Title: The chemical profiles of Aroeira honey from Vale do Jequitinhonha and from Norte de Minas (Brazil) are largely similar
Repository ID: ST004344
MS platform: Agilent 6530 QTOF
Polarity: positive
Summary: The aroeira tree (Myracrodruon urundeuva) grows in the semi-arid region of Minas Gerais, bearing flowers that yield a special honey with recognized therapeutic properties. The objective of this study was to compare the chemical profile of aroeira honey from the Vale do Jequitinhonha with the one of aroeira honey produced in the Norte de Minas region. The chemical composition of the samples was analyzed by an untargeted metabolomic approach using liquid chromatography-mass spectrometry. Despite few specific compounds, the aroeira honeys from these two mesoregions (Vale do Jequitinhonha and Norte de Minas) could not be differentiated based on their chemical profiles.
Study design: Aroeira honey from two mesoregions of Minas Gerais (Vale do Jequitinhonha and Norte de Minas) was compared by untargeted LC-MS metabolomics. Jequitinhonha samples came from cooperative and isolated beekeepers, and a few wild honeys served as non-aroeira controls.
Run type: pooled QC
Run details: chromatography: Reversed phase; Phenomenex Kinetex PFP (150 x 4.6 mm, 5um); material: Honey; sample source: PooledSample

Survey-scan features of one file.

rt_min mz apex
3.97 338.177 1.1e3
3.98 391.285 3.3e3
3.98 174.967 1.2e3
4.00 114.066 1.1e3
4.02 112.956 1.8e3
4.02 130.993 1.2e3
4.03 138.964 2.4e3
4.03 174.991 1.5e3
4.03 137.962 1.1e3
4.04 254.993 1.2e3
4.05 265.023 1.9e3
4.05 407.117 1.7e3
4.05 152.981 1.5e3
4.05 347.094 1.1e3
4.06 175.919 1.1e3
4.08 140.959 1.5e3
4.08 353.305 1.1e3
4.08 144.980 1.1e3
4.09 140.956 1.7e3
4.10 122.055 1.6e3
4.11 122.965 2.3e3
4.11 170.997 2.0e3
4.12 122.097 2.6e3
4.12 121.029 2.3e3
4.12 109.944 2.3e3
4.13 381.144 2.9e3
4.13 102.129 1.2e3
4.13 113.035 3.7e3
4.14 149.058 1.6e3
4.15 150.979 1.1e3
4.16 245.071 1.3e3
4.17 240.945 1.8e3
4.17 167.034 1.7e3
4.18 110.070 1.6e3
4.19 275.110 3.8e3
4.19 126.969 1.7e3
4.20 156.981 3.8e3
4.20 273.094 2.7e3
4.21 326.124 3.0e3
4.21 166.959 1.5e3
4.21 204.056 1.4e3
4.22 244.941 1.7e3
4.22 337.045 1.4e3
4.23 141.003 1.1e3
4.24 113.964 2.6e3
4.24 140.956 1.3e3
4.24 353.302 1.2e3
4.24 441.801 1.1e3
4.24 218.138 1.1e3
4.25 122.966 2.2e3
4.25 109.944 1.9e3
4.25 124.039 1.2e3
4.26 122.097 3.4e3
4.26 301.193 1.5e3
4.27 315.156 1.4e3
4.27 273.186 1.1e3
4.28 269.107 2.7e3
4.28 303.150 1.2e3
4.28 255.269 1.1e3
4.29 271.263 1.1e3
4.29 129.056 1.3e3
4.33 140.958 1.7e3
4.35 414.267 2.2e3
4.36 141.959 1.2e3
4.36 254.995 1.1e3
4.37 158.997 1.2e3
4.37 316.995 1.1e3
4.38 204.056 1.1e3
4.41 116.931 1.4e3
4.41 114.947 1.3e3
4.41 134.941 1.1e3
4.42 419.314 1.1e3
4.44 109.943 2.1e3
4.45 279.159 1.5e3
4.46 126.055 1.5e3
4.46 140.985 1.2e3
4.47 175.917 1.1e3
4.48 149.061 1.6e3
4.49 132.102 2.3e3
4.49 381.142 2.0e3
4.50 138.965 3.0e3
4.51 141.961 1.1e3
4.51 142.906 1.3e3
4.52 122.097 2.2e3
4.52 265.021 1.6e3
4.53 230.142 1.5e3
4.55 229.155 4.5e3
4.55 219.047 1.5e3
4.55 151.028 1.1e3
4.56 114.947 1.2e3
4.58 270.967 1.1e3
4.60 109.943 1.9e3
4.60 127.072 1.1e3
4.61 122.096 1.7e3
4.62 236.148 1.1e3
4.63 269.107 3.9e3
4.63 133.065 1.2e3
4.63 234.148 1.1e3
4.65 119.036 1.3e3
4.66 124.039 1.1e3
4.67 152.903 2.1e3
4.67 141.959 1.1e3
4.69 140.955 1.8e3
4.69 166.959 1.5e3
4.69 300.145 1.5e3
4.69 140.985 1.3e3
4.71 279.161 1.5e3
4.73 134.891 1.3e3
4.75 248.149 2.3e3
4.75 298.128 1.8e3
4.75 100.957 1.8e3
4.76 118.919 4.6e3
4.76 276.196 2.1e3
4.76 161.063 2.0e3
4.76 265.023 1.7e3
4.79 109.944 2.0e3
4.79 125.929 1.2e3
4.79 104.009 1.1e3
4.80 122.097 3.4e3
4.80 149.058 2.3e3
4.80 315.157 1.8e3
4.80 122.965 1.6e3
4.80 175.921 1.2e3
4.81 328.129 2.7e3
4.81 121.029 2.6e3
4.81 297.240 2.1e3
4.81 265.026 1.9e3
4.81 344.189 1.4e3
4.81 170.996 1.2e3
4.83 140.958 1.4e3
4.83 129.054 1.1e3
4.83 108.914 1.1e3
4.83 194.082 1.1e3
4.84 122.968 1.5e3
4.84 148.039 1.5e3
4.84 250.088 1.1e3
4.85 237.087 4.3e3
4.85 316.997 1.2e3
4.85 142.123 1.2e3
4.86 308.113 4.0e3
4.86 100.957 1.8e3
4.87 167.036 1.4e3
4.88 216.123 1.3e3
4.89 309.118 1.2e3
4.89 114.948 1.1e3
4.89 244.942 2.0e3
4.89 342.155 1.2e3
4.90 366.116 3.0e3
4.90 280.118 3.0e3
4.90 126.950 1.3e3
4.91 282.134 3.5e3
4.91 124.967 1.3e3
4.93 140.955 1.6e3
4.93 347.094 1.1e3
4.94 128.070 2.1e3
4.94 133.928 2.0e3
4.94 220.028 1.9e3
4.94 311.113 1.1e3
4.94 132.102 4.5e3
4.94 353.302 1.3e3
4.94 109.942 1.3e3
4.94 129.957 1.3e3
4.95 110.071 1.7e3
4.95 125.928 1.5e3
4.95 109.945 1.5e3
4.95 226.045 1.2e3
4.95 108.082 1.1e3
4.95 361.110 1.1e3
4.96 122.097 2.2e3
4.96 122.965 1.9e3
4.96 381.099 1.2e3
4.97 118.065 3.0e3
4.97 300.145 2.9e3
4.97 303.151 1.1e3
4.98 107.049 3.8e3
4.98 109.065 2.8e3
4.98 152.904 1.9e3
4.98 204.061 1.5e3
4.98 105.044 1.2e3
4.98 236.150 1.1e3
4.99 137.060 4.8e3
4.99 232.134 2.4e3
4.99 103.054 2.0e3
4.99 167.033 1.5e3
4.99 107.069 1.3e3
5.00 122.025 1.4e3
5.00 140.985 1.3e3
5.00 250.164 1.1e3
5.00 122.067 1.2e3
5.02 216.123 1.4e3
5.02 146.060 1.2e3
5.03 279.159 1.9e3
5.04 110.011 1.8e3
5.04 126.968 1.4e3
5.04 419.312 1.1e3
5.05 102.128 1.8e3
5.05 174.990 1.1e3
5.05 114.948 1.1e3
5.06 273.095 2.7e3
5.06 314.093 1.1e3
